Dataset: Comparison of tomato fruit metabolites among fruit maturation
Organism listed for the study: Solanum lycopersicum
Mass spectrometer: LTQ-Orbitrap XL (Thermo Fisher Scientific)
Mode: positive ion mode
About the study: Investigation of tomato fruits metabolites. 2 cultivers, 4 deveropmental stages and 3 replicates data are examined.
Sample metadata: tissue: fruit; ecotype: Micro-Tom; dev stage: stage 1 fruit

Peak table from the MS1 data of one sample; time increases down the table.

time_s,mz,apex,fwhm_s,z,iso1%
1295,594.449,3.7e4,7,-,-
1295,918.148,2.9e4,7,-,-
1295,468.255,2.8e4,12,-,-
1297,297.704,2.5e5,12,2,34
1297,459.756,2.2e5,11,2,43
1297,478.734,1.7e5,7,2,49
1297,486.212,1.5e5,12,2,92
1297,920.483,8.2e4,10,-,-
1297,319.489,7.6e4,10,3,42
1297,271.081,7.6e4,14,-,-
1297,471.735,5.5e4,14,-,-
1297,147.031,5.3e4,448,-,-
1297,918.236,4.8e4,10,-,-
1297,577.793,4.7e4,7,-,-
1297,189.752,3.8e4,17,-,-
1297,595.380,3.8e4,11,-,-
1297,918.183,3.6e4,10,2,158
1297,189.738,3.4e4,22,-,-
1297,189.723,3.2e4,21,-,-
1297,189.770,2.7e4,19,-,-
1297,919.692,2.7e4,11,-,-
1298,919.540,2.1e5,16,-,-
1298,481.739,1.8e5,11,2,45
1298,229.627,1.8e5,14,2,17
1298,487.166,1.6e5,12,1,18
1298,501.733,1.6e5,12,2,52
1298,289.092,1.4e5,12,1,13
1298,229.878,9.1e4,14,-,-
1298,102.391,8.9e4,12,-,-
1298,148.600,5.3e4,11,-,-
1298,918.800,5.2e4,9,2,65
1298,327.430,4.8e4,9,-,-
1298,493.744,4.6e4,12,2,61
1298,189.741,4.3e4,15,-,-
1298,925.002,4.3e4,14,-,-
1298,198.986,4.0e4,14,-,-
1298,912.076,3.9e4,14,1,57
1298,189.734,3.8e4,16,-,-
1298,189.727,3.6e4,16,-,-
1298,189.748,3.5e4,16,-,-
